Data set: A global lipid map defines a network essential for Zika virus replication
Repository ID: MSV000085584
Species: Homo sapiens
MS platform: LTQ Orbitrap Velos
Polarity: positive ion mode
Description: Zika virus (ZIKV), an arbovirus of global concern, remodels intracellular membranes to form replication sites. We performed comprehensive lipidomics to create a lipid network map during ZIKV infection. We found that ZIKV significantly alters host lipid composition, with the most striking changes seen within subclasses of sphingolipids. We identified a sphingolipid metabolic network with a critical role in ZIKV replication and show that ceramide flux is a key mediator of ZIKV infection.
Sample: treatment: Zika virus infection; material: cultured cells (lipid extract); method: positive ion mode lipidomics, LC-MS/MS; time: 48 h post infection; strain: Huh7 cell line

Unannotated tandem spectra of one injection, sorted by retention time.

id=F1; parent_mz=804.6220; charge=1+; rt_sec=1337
	184.0734; 100
	185.0771; 17
	186.0775; 4
	605.5506; 36

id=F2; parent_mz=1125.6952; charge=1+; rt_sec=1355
	93.8823; 3
	102.9131; 3
	133.1489; 4
	178.9517; 4
	288.8510; 3
	340.7452; 4
	568.8936; 5
	731.2664; 9
	787.3312; 52
	788.3420; 6
	843.3926; 100
	844.3981; 21
	899.4575; 94
	900.4658; 16
	955.5195; 45
	956.5203; 6
	983.9979; 4
	1011.5821; 12
	1125.6991; 12

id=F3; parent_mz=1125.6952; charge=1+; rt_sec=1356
	621.7075; 5
	843.2891; 7
	899.4989; 36
	900.4264; 3
	955.5529; 78
	1011.6943; 100
	1065.9435; 3
	1067.8116; 28
	1107.8652; 8

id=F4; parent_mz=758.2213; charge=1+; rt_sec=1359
	147.0658; 18
	149.0450; 68
	167.0555; 10
	207.0325; 9
	221.0846; 54
	223.0640; 5
	225.0431; 29
	239.0950; 18
	266.9995; 5
	281.0512; 100
	285.0097; 12
	299.0619; 79
	326.9659; 11
	341.0182; 73
	344.9768; 16
	355.0703; 51
	359.0287; 60
	400.9851; 6
	415.0369; 64
	429.0888; 21
	475.0029; 8
	503.1077; 5

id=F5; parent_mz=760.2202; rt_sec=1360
	149.0449; 80
	184.0733; 73
	221.0845; 59
	225.0430; 33
	281.0511; 100
	282.0517; 39
	283.0483; 48
	299.0618; 84
	300.0623; 30
	301.0591; 38
	341.0179; 53
	342.0182; 25
	343.0156; 41
	355.0703; 51
	356.0708; 28
	357.0681; 43
	359.0284; 41
	361.0263; 37
	415.0366; 45
	416.0369; 31
	417.0348; 59
	431.0876; 32

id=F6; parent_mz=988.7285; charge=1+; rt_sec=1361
	628.7286; 3
	646.6870; 40
	664.6335; 4
	675.0524; 4
	772.6185; 3
	821.6358; 10
	871.5341; 4
	903.5469; 5
	906.8701; 16
	928.5935; 10
	970.7230; 100
	971.6617; 6

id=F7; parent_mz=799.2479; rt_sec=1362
	184.0471; 100
	657.6037; 55
	658.6253; 37
	739.5409; 8
	781.6620; 21

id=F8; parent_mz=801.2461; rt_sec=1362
	184.0570; 100
	185.1030; 15
	659.6186; 12
	782.7053; 13
	783.7796; 7

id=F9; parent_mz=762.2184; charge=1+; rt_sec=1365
	184.0612; 63
	185.0695; 6
	281.0217; 16
	282.0078; 20
	282.9959; 32
	284.0723; 10
	284.9959; 10
	300.9406; 7
	343.0267; 6
	357.0449; 7
	430.1780; 8
	431.0453; 22
	432.0895; 12
	433.1240; 12
	504.1086; 10
	505.1140; 30
	506.0954; 18
	507.1450; 31
	577.5517; 17
	620.5512; 30
	621.6753; 37
	638.5579; 100

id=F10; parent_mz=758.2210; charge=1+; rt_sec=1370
	147.0658; 16
	149.0450; 60
	167.0554; 9
	184.0734; 100
	207.0320; 9
	221.0846; 51
	223.0634; 6
	225.0432; 30
	239.0950; 19
	266.9990; 5
	281.0511; 97
	285.0103; 11
	299.0618; 81
	326.9653; 11
	341.0181; 70
	344.9762; 16
	355.0703; 51
	359.0286; 60
	415.0368; 65
	429.0884; 20
	475.0027; 7
	503.1086; 5

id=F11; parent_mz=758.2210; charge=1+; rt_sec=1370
	184.0906; 16
	221.0925; 4
	281.0531; 88
	299.0602; 15
	341.0000; 14
	355.0808; 17
	359.1218; 3
	415.1345; 7
	429.0781; 62
	503.0828; 100
	596.6707; 10
	616.7055; 13
	617.6068; 10
	698.5255; 10
	699.5270; 3
	741.0133; 6

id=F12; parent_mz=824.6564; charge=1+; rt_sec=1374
	184.0468; 100
	641.6242; 3
	683.6423; 73
	764.6407; 24
	765.6356; 36

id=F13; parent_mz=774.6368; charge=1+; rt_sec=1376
	183.9931; 100
	633.4974; 13

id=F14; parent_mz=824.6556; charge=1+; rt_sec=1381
	184.0516; 23
	641.6370; 5
	683.6124; 24
	764.6559; 8
	765.6249; 100

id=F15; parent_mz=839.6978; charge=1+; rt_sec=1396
	184.0069; 100
	656.6675; 4
	779.7361; 11
	780.5649; 24
	821.6534; 25

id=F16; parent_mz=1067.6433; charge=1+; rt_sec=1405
	843.3943; 3
	899.4565; 20
	955.5186; 100
	956.5206; 9
	1011.5814; 13

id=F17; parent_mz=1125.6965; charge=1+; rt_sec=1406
	621.7703; 10
	639.8439; 13
	772.6158; 8
	809.7217; 11
	822.3293; 8
	825.6956; 7
	833.7973; 6
	835.7430; 21
	837.8105; 7
	955.7722; 10
	975.7107; 15
	990.1154; 6
	1019.7372; 7
	1043.6263; 13
	1057.5848; 13
	1063.8595; 15
	1066.3937; 11
	1067.7506; 100
	1081.9362; 12
	1095.6073; 9
	1104.3561; 7
	1107.6863; 8

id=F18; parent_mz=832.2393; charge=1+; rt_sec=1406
	147.0658; 8
	149.0451; 30
	167.0556; 4
	184.0736; 7
	207.0325; 5
	221.0847; 45
	225.0432; 15
	239.0953; 14
	266.9995; 8
	281.0513; 43
	285.0099; 17
	299.0620; 32
	326.9662; 5
	341.0184; 23
	344.9771; 6
	355.0705; 100
	359.0288; 19
	400.9855; 11
	415.0372; 23
	418.9958; 4
	429.0892; 7

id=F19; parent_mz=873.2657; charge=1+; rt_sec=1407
	118.1163; 5
	120.9662; 36
	146.9819; 26
	152.8909; 5
	164.0083; 51
	184.0730; 19
	238.0813; 6
	268.7687; 5
	385.8139; 7
	463.2184; 6
	471.4182; 5
	522.7354; 6
	525.3292; 6
	689.5716; 8
	709.6053; 15
	710.6160; 8
	731.5953; 100
	732.5991; 45
	813.5769; 13
	814.5740; 6
	829.5768; 9
	830.5713; 8

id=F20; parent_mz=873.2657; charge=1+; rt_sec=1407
	689.6301; 7
	690.7234; 4
	731.7321; 94
	732.6686; 50
	749.7266; 6
	813.1210; 8
	813.7776; 76
	814.6879; 35
	829.6011; 100
	830.7188; 49

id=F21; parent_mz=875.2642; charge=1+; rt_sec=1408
	184.1676; 100
	463.6859; 6
	550.5237; 19
	606.7786; 11
	637.5133; 7
	691.1590; 33
	691.8312; 27
	692.6749; 21
	732.5288; 8
	733.7429; 66
	734.6108; 31
	751.5820; 12
	770.1053; 9
	799.9306; 14
	815.6869; 95
	816.6756; 54
	831.6265; 86
	832.8098; 34
	838.2715; 14
	845.6966; 36
	857.9435; 12
	859.0965; 13

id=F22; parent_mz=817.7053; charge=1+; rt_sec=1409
	184.0457; 100
	185.0593; 27
	186.0575; 10
	799.7452; 11

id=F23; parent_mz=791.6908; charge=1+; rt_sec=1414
	184.0790; 100
	185.1085; 24
	186.1015; 8
	666.6849; 14
	667.7134; 19
	773.7593; 10

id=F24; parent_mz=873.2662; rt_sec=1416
	104.1069; 14
	120.9654; 5
	146.9815; 11
	164.0081; 17
	184.0735; 100
	205.1319; 4
	268.1314; 45
	271.0599; 5
	309.2798; 9
	435.3208; 4
	689.5562; 7
	690.5428; 6
	709.5955; 5
	731.5933; 28
	732.5997; 19
	735.2980; 4
	753.5937; 9
	788.6202; 6
	813.5840; 20
	814.5893; 11
	829.5605; 8
	830.5811; 5

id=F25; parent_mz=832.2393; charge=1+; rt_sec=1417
	147.0656; 3
	149.0449; 14
	184.0734; 100
	185.0771; 11
	186.0779; 3
	221.0845; 22
	225.0429; 8
	239.0947; 8
	266.9993; 4
	281.0510; 21
	285.0094; 11
	299.0618; 15
	341.0179; 11
	344.9760; 5
	355.0702; 52
	359.0287; 9
	400.9848; 6
	415.0366; 12

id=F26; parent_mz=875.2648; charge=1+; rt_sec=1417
	120.9662; 4
	146.9818; 67
	160.8921; 3
	164.0075; 8
	184.0734; 100
	185.0776; 4
	304.9021; 4
	402.8039; 4
	518.1949; 3
	580.5197; 4
	657.0898; 4
	669.6168; 21
	670.6247; 14
	691.6018; 46
	692.6181; 34
	733.6116; 8
	815.5927; 81
	816.6000; 43

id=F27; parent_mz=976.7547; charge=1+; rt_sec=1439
	632.7227; 11
	633.7424; 14
	634.7270; 36
	652.6962; 32
	695.7014; 4
	813.0660; 3
	814.6175; 4
	837.8371; 17
	851.9771; 3
	879.6788; 3
	891.7178; 8
	893.8726; 4
	894.8466; 17
	917.0095; 10
	917.7350; 7
	918.8040; 14
	958.7971; 100
	959.7944; 5

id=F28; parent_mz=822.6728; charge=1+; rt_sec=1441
	184.0030; 100

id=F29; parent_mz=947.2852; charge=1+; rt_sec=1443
	552.4250; 3
	588.2970; 4
	764.7032; 6
	815.6105; 3
	835.6606; 4
	862.6320; 3
	863.9683; 17
	864.6558; 100
	865.7469; 14
	885.7803; 4
	886.6060; 4
	887.6592; 4
	888.6911; 4
	909.4481; 3
	928.9159; 13

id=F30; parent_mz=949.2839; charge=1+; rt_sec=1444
	779.2613; 4
	854.3060; 4
	863.7559; 100
	864.8065; 76
	866.7940; 33
	867.7339; 16
	889.7781; 4
	891.0189; 6
	901.7370; 3
	902.7533; 5
	910.8069; 4

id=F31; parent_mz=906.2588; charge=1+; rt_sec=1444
	147.0658; 12
	149.0450; 42
	167.0555; 6
	207.0326; 11
	221.0847; 70
	225.0432; 33
	239.0951; 25
	266.9995; 10
	281.0512; 45
	285.0098; 24
	295.1033; 5
	299.0620; 37
	326.9659; 5
	341.0183; 71
	344.9769; 7
	355.0704; 100
	359.0287; 57
	400.9853; 17
	415.0370; 19
	418.9961; 5
	429.0892; 32
	475.0045; 5

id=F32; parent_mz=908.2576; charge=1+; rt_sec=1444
	147.0656; 18
	149.0451; 66
	221.0846; 85
	222.0849; 21
	223.0813; 17
	225.0431; 46
	239.0950; 30
	281.0515; 49
	285.0099; 21
	299.0619; 42
	341.0181; 67
	342.0185; 29
	343.0164; 35
	355.0706; 100
	356.0712; 45
	357.0685; 54
	359.0287; 60
	360.0290; 23
	361.0270; 34
	415.0362; 19
	429.0890; 21
	431.0886; 21

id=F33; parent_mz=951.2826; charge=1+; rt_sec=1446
	530.6866; 6
	537.3665; 5
	645.7667; 7
	653.2065; 7
	698.7741; 5
	715.6713; 7
	766.8542; 4
	825.7653; 6
	838.7794; 13
	840.8118; 6
	865.9017; 48
	866.7706; 100
	868.7935; 10
	869.9441; 6
	870.8843; 11
	881.6163; 6
	891.7115; 14
	892.8093; 75
	893.7919; 72
	895.2839; 6
	900.7773; 6
	933.7787; 5

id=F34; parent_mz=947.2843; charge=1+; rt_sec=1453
	469.3494; 5
	577.3948; 6
	579.8192; 6
	633.4061; 12
	709.3224; 5
	762.8046; 5
	782.7960; 5
	783.6779; 6
	837.7834; 30
	852.6775; 4
	864.7108; 100
	865.7175; 31
	872.7453; 6
	886.8342; 15
	887.7468; 44
	888.7101; 23
	889.8323; 13
	902.6526; 8
	928.2960; 5
	928.8980; 12
	929.7781; 17
	930.7114; 9

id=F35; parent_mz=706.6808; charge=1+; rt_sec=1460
	184.0928; 4
	453.2242; 9
	454.2882; 9
	579.3655; 28
	580.4409; 96
	581.4244; 9
	630.6300; 64
	648.5943; 100
	688.6703; 18
	689.6583; 5

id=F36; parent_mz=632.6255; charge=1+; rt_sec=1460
	252.2690; 14
	253.2723; 10
	264.2687; 100
	265.2719; 90
	266.2750; 18
	282.2793; 24
	283.2827; 22
	284.2852; 4
	613.6114; 8
	614.6193; 7

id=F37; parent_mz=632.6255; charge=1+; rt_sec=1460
	264.3172; 51
	265.2870; 44
	266.2960; 8
	282.2993; 6
	283.3046; 5
	601.6732; 14
	602.6562; 7
	613.6868; 100
	614.6293; 52

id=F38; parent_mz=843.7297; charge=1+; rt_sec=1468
	183.9882; 100
	783.5938; 5
	784.5782; 8
	813.7554; 5
	825.6979; 14

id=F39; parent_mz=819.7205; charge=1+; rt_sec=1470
	184.0428; 100
	185.0060; 29
	186.0588; 8
	801.7220; 13

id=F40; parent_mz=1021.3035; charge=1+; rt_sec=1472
	402.1238; 41
	605.7581; 17
	623.6178; 8
	672.8157; 16
	712.4690; 12
	735.7198; 12
	838.6161; 18
	839.7017; 100
	855.4511; 13
	918.6054; 10
	939.6420; 8
	945.1015; 12
	945.7186; 63
	953.5359; 24
	960.7996; 45
	961.7666; 12
	962.5071; 18
	963.8441; 49
	977.1616; 9
	984.8666; 18
	1003.1026; 53
	1003.7730; 5

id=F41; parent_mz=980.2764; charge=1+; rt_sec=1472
	147.0657; 21
	149.0448; 95
	207.0324; 17
	221.0844; 100
	222.0847; 23
	225.0429; 61
	239.0948; 32
	281.0510; 96
	282.0515; 32
	285.0095; 29
	299.0617; 72
	300.0624; 32
	341.0177; 84
	342.0178; 41
	355.0699; 88
	356.0706; 50
	359.0284; 67
	360.0287; 33
	415.0366; 38
	416.0370; 27
	429.0875; 21
	430.0894; 19

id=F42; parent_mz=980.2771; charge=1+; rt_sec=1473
	147.0658; 20
	149.0449; 73
	167.0556; 10
	207.0325; 12
	221.0845; 91
	225.0430; 52
	239.0950; 33
	266.9995; 13
	281.0510; 100
	285.0094; 24
	295.1032; 7
	299.0618; 78
	326.9651; 8
	341.0181; 85
	344.9763; 15
	355.0702; 89
	359.0285; 72
	400.9846; 15
	415.0367; 47
	418.9969; 4
	429.0890; 24
	475.0039; 8

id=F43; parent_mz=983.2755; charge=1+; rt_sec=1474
	267.0251; 18
	281.0470; 100
	282.0475; 71
	283.0610; 46
	298.8749; 16
	300.0254; 15
	341.0732; 35
	341.9546; 29
	342.9742; 36
	355.1782; 53
	356.0602; 45
	357.0595; 42
	358.1388; 19
	429.1068; 80
	430.1744; 91
	431.0756; 86
	432.0719; 64
	503.1238; 40
	504.1373; 73
	505.1696; 84
	506.1943; 55
	966.0872; 22

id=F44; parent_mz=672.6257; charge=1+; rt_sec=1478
	654.7342; 100

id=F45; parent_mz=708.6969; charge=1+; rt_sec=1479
	341.2028; 22
	404.3668; 9
	409.2954; 79
	411.3597; 12
	437.4100; 38
	439.4446; 12
	463.3640; 10
	465.4741; 32
	491.4387; 29
	493.5028; 54
	519.5671; 9
	521.4891; 27
	541.3684; 9
	575.5519; 14
	603.5601; 31
	648.7750; 20
	649.6243; 9
	650.6443; 61
	673.3663; 19
	689.5381; 9
	690.6074; 100
	691.6102; 52

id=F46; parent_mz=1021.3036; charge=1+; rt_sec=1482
	276.1207; 18
	357.2966; 19
	371.2048; 18
	398.4422; 16
	616.6061; 17
	673.7614; 33
	687.5757; 18
	715.2064; 27
	716.4034; 17
	737.7468; 26
	744.5394; 50
	837.8744; 22
	839.8141; 43
	853.6666; 38
	865.4869; 20
	933.8088; 38
	936.6696; 100
	937.7697; 19
	939.6721; 42
	961.7042; 21
	963.7583; 18
	1003.7272; 28

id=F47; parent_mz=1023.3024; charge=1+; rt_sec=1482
	522.1966; 21
	656.1802; 15
	688.6662; 23
	697.7772; 16
	763.1149; 18
	784.7125; 16
	800.7820; 31
	820.9636; 14
	840.5492; 27
	860.5815; 24
	869.0009; 15
	879.8359; 14
	880.4721; 17
	882.1078; 12
	938.6775; 63
	941.6144; 14
	955.4611; 27
	963.7124; 39
	964.8889; 100
	966.1968; 19
	970.9946; 20
	1005.4622; 27

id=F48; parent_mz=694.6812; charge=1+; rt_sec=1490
	295.2865; 3
	311.2248; 7
	372.1626; 6
	411.3635; 5
	436.3398; 10
	438.2995; 6
	564.3270; 5
	570.5344; 4
	595.7028; 3
	597.5378; 4
	618.6398; 72
	634.3364; 8
	636.5320; 88
	638.5814; 4
	647.9243; 3
	648.5723; 6
	650.2865; 6
	658.6242; 3
	676.6438; 100
	677.5258; 26
	679.7331; 7

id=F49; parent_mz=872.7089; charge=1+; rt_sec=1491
	184.0173; 100
	687.5837; 3
	813.6028; 22

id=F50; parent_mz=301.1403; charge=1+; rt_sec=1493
	107.1003; 5
	128.9251; 5
	135.0338; 21
	171.1073; 9
	175.1443; 18
	187.2387; 13
	212.8589; 16
	230.2037; 4
	239.1561; 6
	240.2230; 18
	241.1671; 28
	243.1334; 22
	245.0888; 100
	257.2074; 9
	258.1420; 7
	259.2398; 17
	283.3151; 70
	284.2267; 37

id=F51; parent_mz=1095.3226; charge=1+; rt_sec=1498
	587.6544; 14
	953.5521; 87
	989.8110; 11
	1001.5544; 12
	1010.5653; 100
	1035.0569; 24
	1037.5591; 26
	1038.8873; 16
	1039.7556; 44
	1059.7356; 22
	1074.9194; 12
	1077.9104; 67

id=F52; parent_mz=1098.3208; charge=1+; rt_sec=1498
	577.3705; 70
	601.4020; 33
	649.4401; 61
	757.4231; 21
	764.0339; 85
	843.8865; 84
	948.6249; 27
	956.2690; 38
	992.5403; 54
	998.0780; 22
	1005.0193; 74
	1011.4920; 87
	1016.5383; 80
	1026.7478; 100
	1039.7334; 33
	1064.0532; 36
	1077.5417; 38
	1080.4608; 53

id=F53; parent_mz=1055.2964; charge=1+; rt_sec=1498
	147.0656; 22
	149.0449; 75
	207.0321; 17
	221.0845; 100
	222.0853; 19
	225.0431; 50
	239.0947; 33
	281.0510; 67
	282.0514; 21
	283.0481; 17
	285.0092; 28
	299.0618; 54
	300.0620; 20
	341.0178; 46
	342.0185; 18
	343.0155; 15
	355.0702; 91
	356.0704; 42
	357.0678; 31
	359.0285; 39
	360.0284; 18
	415.0369; 25

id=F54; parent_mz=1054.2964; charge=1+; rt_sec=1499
	147.0657; 17
	149.0449; 73
	221.0843; 100
	222.0857; 16
	225.0430; 51
	226.0423; 12
	239.0947; 37
	266.9991; 17
	281.0510; 87
	282.0512; 18
	285.0094; 40
	299.0616; 65
	300.0614; 18
	341.0182; 53
	342.0185; 18
	355.0697; 88
	356.0714; 44
	359.0281; 45
	360.0284; 19
	400.9865; 18
	415.0369; 29
	416.0344; 18

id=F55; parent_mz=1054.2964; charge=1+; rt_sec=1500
	147.0656; 15
	149.0448; 55
	167.0551; 7
	207.0327; 12
	221.0843; 78
	225.0430; 40
	239.0948; 27
	266.9978; 12
	281.0510; 66
	285.0091; 24
	295.1019; 4
	299.0616; 54
	326.9661; 6
	341.0178; 47
	344.9765; 13
	355.0701; 100
	359.0283; 37
	400.9859; 14
	415.0366; 30
	418.9992; 5
	429.0885; 16
	475.0025; 4

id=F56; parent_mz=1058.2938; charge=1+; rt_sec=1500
	149.0450; 99
	221.0846; 100
	222.0856; 32
	223.0807; 40
	225.0429; 51
	239.0951; 37
	281.0510; 63
	282.0518; 33
	283.0488; 41
	285.0100; 32
	299.0622; 47
	300.0639; 26
	301.0595; 34
	341.0179; 38
	343.0165; 40
	355.0702; 71
	356.0712; 54
	357.0679; 69
	358.0690; 25
	359.0285; 33
	361.0250; 34
	417.0361; 26

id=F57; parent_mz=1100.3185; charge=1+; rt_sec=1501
	324.9931; 36
	341.0614; 32
	415.0823; 46
	476.0265; 29
	615.6650; 39
	685.7352; 32
	769.5747; 39
	849.8383; 36
	894.7144; 31
	960.7585; 34
	993.2172; 27
	1018.8422; 47
	1024.8307; 37
	1040.9362; 100
	1042.7518; 49
	1062.6592; 58
	1064.9535; 48
	1066.0009; 35
	1067.0382; 28
	1082.3326; 92
	1083.1443; 44
	1091.1887; 39

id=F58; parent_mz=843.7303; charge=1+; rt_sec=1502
	184.0560; 100
	825.7800; 28

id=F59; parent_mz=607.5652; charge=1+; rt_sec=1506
	137.0471; 2
	151.1168; 1
	153.1138; 1
	165.1678; 1
	239.1684; 1
	249.2316; 4
	267.2167; 18
	285.2261; 1
	323.2686; 1
	325.3686; 2
	341.3194; 1
	525.3279; 1
	548.3582; 1
	549.1915; 1
	551.2917; 3
	588.7075; 1
	589.5782; 4
	590.6512; 2
	607.5739; 100

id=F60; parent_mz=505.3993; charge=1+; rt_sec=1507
	221.1301; 7
	253.0074; 9
	339.0232; 8
	387.1063; 6
	389.4330; 6
	406.2870; 8
	407.3739; 6
	409.2605; 7
	417.0027; 7
	423.1743; 10
	429.3576; 6
	436.7451; 6
	444.9144; 7
	445.8532; 14
	447.2387; 33
	449.4044; 6
	463.2454; 16
	469.4115; 16
	471.3762; 8
	486.8274; 17
	487.5764; 100
	496.8627; 6

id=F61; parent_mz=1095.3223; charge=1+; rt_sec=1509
	546.3167; 29
	625.6912; 38
	633.4775; 40
	639.6945; 39
	758.6503; 35
	808.9747; 33
	811.7100; 34
	867.1979; 38
	916.6865; 32
	920.6033; 31
	946.5400; 29
	955.6283; 28
	960.7274; 27
	963.5388; 33
	1011.8750; 58
	1013.3698; 35
	1014.8836; 58
	1036.8510; 83
	1038.6061; 49
	1062.8137; 62
	1075.9443; 82
	1078.9021; 100

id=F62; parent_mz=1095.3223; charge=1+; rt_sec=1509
	359.2439; 41
	545.4269; 37
	546.4246; 96
	660.7741; 44
	788.7628; 28
	812.2872; 44
	892.8790; 75
	894.9482; 46
	952.6742; 35
	978.5112; 35
	983.6167; 66
	991.3610; 46
	1013.4465; 51
	1021.8137; 37
	1035.8015; 100
	1036.8463; 80
	1037.7622; 57
	1038.9655; 30
	1074.9955; 87
	1075.9991; 53
	1076.9437; 27
	1077.8474; 39

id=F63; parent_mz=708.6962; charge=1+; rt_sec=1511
	632.6500; 47
	650.6174; 100
	651.5689; 7
	652.8594; 4
	690.7175; 10
	691.5108; 5
